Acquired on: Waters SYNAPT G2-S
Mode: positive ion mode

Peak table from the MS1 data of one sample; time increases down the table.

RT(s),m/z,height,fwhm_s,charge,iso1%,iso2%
258,114.961,2.5e2,6,-,-,-
258,142.954,2.1e2,10,-,-,-
258,190.930,1.3e2,5,-,-,-
258,258.884,1.3e2,10,-,-,-
258,156.957,1.3e2,6,-,-,-
258,159.112,1.0e2,5,-,-,-
259,138.983,1.9e2,6,-,-,-
259,207.982,1.3e2,21,-,-,-
260,313.910,1.5e2,7,-,-,-
260,272.878,1.5e2,11,-,-,-
260,86.011,1.2e2,5,-,-,-
260,114.957,2.0e2,17,-,-,-
260,204.111,1.3e2,9,-,-,-
260,93.968,7.2e1,4,-,-,-
261,135.075,2.5e2,6,-,-,-
261,174.077,1.4e2,10,-,-,-
261,138.958,9.0e1,6,-,-,-
261,92.960,1.9e2,4,-,-,-
261,219.934,1.1e2,7,-,-,-
261,116.022,7.6e1,5,-,-,-
262,184.880,1.3e2,9,-,-,-
262,384.265,1.2e2,6,-,-,-
263,171.144,3.6e2,8,-,-,-
263,100.925,2.6e2,23,-,-,-
263,181.981,1.4e2,9,-,-,-
265,122.054,3.4e2,5,-,-,-
265,126.965,3.0e2,9,-,-,-
265,172.128,1.9e2,8,-,-,-
265,109.962,1.6e2,10,-,-,-
265,384.271,1.5e2,14,-,-,-
265,309.188,1.1e2,9,-,-,-
266,140.960,3.1e2,4,-,-,-
266,94.958,2.3e2,6,-,-,-
266,429.245,1.9e2,8,-,-,-
266,193.925,1.7e2,5,-,-,-
266,140.996,2.1e2,12,-,-,-
266,98.964,1.4e2,14,-,-,-
266,174.122,1.3e2,6,-,-,-
267,367.267,1.6e2,6,-,-,-
267,133.920,9.7e1,7,-,-,-
268,145.028,1.1e2,5,-,-,-
268,214.912,4.7e2,3,-,-,-
268,149.018,3.5e2,4,-,-,-
268,125.101,1.8e2,7,-,-,-
268,312.322,1.5e2,4,-,-,-
269,95.967,3.8e2,3,-,-,-
269,192.937,2.9e2,10,-,-,-
269,413.274,2.0e2,11,-,-,-
269,199.146,1.5e2,5,-,-,-
269,138.981,1.0e2,3,-,-,-
269,90.970,8.1e1,5,-,-,-
270,193.928,2.4e2,4,-,-,-
270,142.959,2.1e2,17,-,-,-
270,199.175,1.9e2,5,-,-,-
270,192.142,1.2e2,3,-,-,-
270,135.986,9.9e1,7,-,-,-
270,284.240,3.2e2,12,-,-,-
270,241.882,2.3e2,10,-,-,-
270,194.002,1.9e2,4,-,-,-
270,92.960,1.1e2,12,-,-,-
271,193.156,2.0e2,3,-,-,-
271,279.861,1.8e2,4,-,-,-
271,170.090,1.7e2,19,-,-,-
271,116.020,1.4e2,3,-,-,-
271,110.001,9.0e1,13,-,-,-
271,268.910,3.8e2,13,-,-,-
271,103.949,1.7e2,4,-,-,-
271,195.910,1.6e2,3,-,-,-
272,170.973,3.7e2,3,-,-,-
272,177.122,2.3e2,14,-,-,-
272,246.860,1.9e2,24,-,-,-
272,195.117,1.8e2,2,-,-,-
272,131.944,1.1e2,4,-,-,-
272,125.979,3.1e2,14,-,-,-
272,138.966,2.7e2,8,-,-,-
272,197.124,2.3e2,12,-,-,-
272,134.935,2.1e2,5,-,-,-
272,151.916,2.1e2,17,-,-,-
272,181.927,1.9e2,13,-,-,-
272,78.977,1.6e2,9,-,-,-
272,187.122,1.4e2,10,-,-,-
273,156.036,4.7e2,2,-,-,-
273,141.976,2.9e2,4,-,-,-
273,209.976,1.3e2,5,-,-,-
273,219.929,7.9e1,6,-,-,-
273,161.008,2.3e2,13,-,-,-
273,429.246,1.6e2,5,-,-,-
274,190.929,1.5e2,5,-,-,-
274,191.937,4.3e2,7,-,-,-
274,183.108,3.3e2,6,-,-,-
274,192.946,2.1e2,14,-,-,-
274,142.955,1.5e2,6,-,-,-
274,98.961,1.1e2,10,-,-,-
274,218.864,8.0e1,5,-,-,-
275,233.096,1.9e2,7,-,-,-
275,258.888,1.8e2,5,-,-,-
277,192.141,3.0e2,6,-,-,-
277,236.937,1.8e2,13,-,-,-
278,181.103,3.2e2,5,-,-,-
278,312.323,2.9e2,5,-,-,-
278,413.278,2.1e2,6,-,-,-
278,152.974,2.0e2,5,-,-,-
278,233.071,1.8e2,6,-,-,-
278,157.997,1.6e2,6,-,-,-
278,163.034,1.1e2,5,-,-,-
279,413.269,2.1e2,3,-,-,-
279,56.936,1.4e2,3,-,-,-
279,141.928,1.2e2,9,-,-,-
279,429.252,1.1e2,4,-,-,-
279,172.128,2.5e2,4,-,-,-
279,138.958,2.1e2,6,-,-,-
279,233.077,1.3e2,4,-,-,-
280,181.106,2.3e2,6,-,-,-
280,174.144,2.3e2,4,-,-,-
280,204.112,2.2e2,3,-,-,-
280,279.863,1.5e2,8,-,-,-
280,384.270,1.2e2,9,-,-,-
280,149.090,1.1e2,9,-,-,-
280,168.949,2.0e2,11,-,-,-
280,309.939,1.2e2,5,-,-,-
280,166.080,9.4e1,5,-,-,-
281,312.328,3.4e2,7,-,-,-
281,112.948,2.0e2,12,-,-,-
281,100.925,1.7e2,5,-,-,-
281,103.949,1.4e2,4,-,-,-
281,114.958,3.5e2,5,-,-,-
281,98.979,2.1e2,9,-,-,-
281,89.932,1.4e2,12,-,-,-
282,182.958,3.0e2,18,-,-,-
282,141.977,2.8e2,8,-,-,-
282,142.958,2.5e2,4,-,-,-
282,383.264,1.9e2,4,-,-,-
282,311.203,7.6e1,6,-,-,-
282,199.144,2.1e2,4,-,-,-
282,293.106,1.3e2,7,-,-,-
283,301.076,2.5e2,17,-,-,-
283,136.925,2.1e2,14,-,-,-
283,111.085,1.9e2,5,-,-,-
283,143.034,1.3e2,5,-,-,-
284,120.005,1.2e2,5,-,-,-
284,111.962,4.0e2,4,-,-,-
284,218.105,3.0e2,3,-,-,-
284,138.965,1.5e2,3,-,-,-
284,127.949,1.1e2,6,-,-,-
284,317.048,8.2e1,9,-,-,-
285,86.010,1.8e2,4,-,-,-
285,161.088,1.3e2,3,-,-,-
285,222.954,9.1e1,4,-,-,-
285,413.276,2.2e2,11,-,-,-
285,112.962,1.7e2,19,-,-,-
286,154.983,2.2e2,5,-,-,-
286,92.959,1.5e2,9,-,-,-
286,130.001,1.3e2,18,-,-,-
287,281.098,1.9e2,13,-,-,-
287,181.928,2.7e2,9,-,-,-
287,429.251,2.5e2,5,-,-,-
287,166.953,1.9e2,16,-,-,-
288,137.959,3.2e2,9,-,-,-
288,131.944,2.3e2,16,-,-,-
288,140.989,1.5e2,9,-,-,-
288,116.022,1.1e2,5,-,-,-
288,207.981,1.0e2,11,-,-,-
288,182.024,1.0e2,8,-,-,-
288,219.053,4.0e2,8,-,-,-
288,195.116,2.4e2,9,-,-,-
288,144.986,2.0e2,5,-,-,-
288,151.916,1.8e2,7,-,-,-
288,233.072,1.8e2,5,-,-,-
288,98.966,7.2e1,6,-,-,-
290,100.950,4.3e2,6,-,-,-
290,384.271,1.9e2,16,-,-,-
290,179.060,1.8e2,7,-,-,-
290,163.034,1.6e2,7,-,-,-
290,125.102,1.4e2,5,-,-,-
290,280.870,1.2e2,6,-,-,-
290,101.958,1.1e2,8,-,-,-
290,90.970,8.0e1,5,-,-,-
291,140.962,3.0e2,6,-,-,-
291,116.969,2.8e2,5,-,-,-
291,367.267,1.7e2,8,-,-,-
291,110.002,1.4e2,9,-,-,-
291,136.069,1.1e2,17,-,-,-
292,142.960,2.8e2,3,-,-,-
292,88.974,1.2e2,10,-,-,-
292,124.950,2.2e2,12,-,-,-
292,233.075,1.4e2,2,-,-,-
292,229.136,1.2e2,5,-,-,-
292,298.875,8.8e1,4,-,-,-
293,122.054,1.4e2,7,-,-,-
293,158.969,1.0e2,5,-,-,-
293,246.859,8.6e1,4,-,-,-
293,126.964,4.4e2,3,-,-,-
293,200.143,3.6e2,9,-,-,-
293,99.962,2.0e2,3,-,-,-
293,60.979,1.1e2,5,-,-,-
294,118.081,2.4e2,3,-,-,-
294,136.925,2.2e2,13,-,-,-
294,97.954,2.0e2,11,-,-,-
294,201.883,1.6e2,8,-,-,-
294,100.926,1.5e2,5,-,-,-
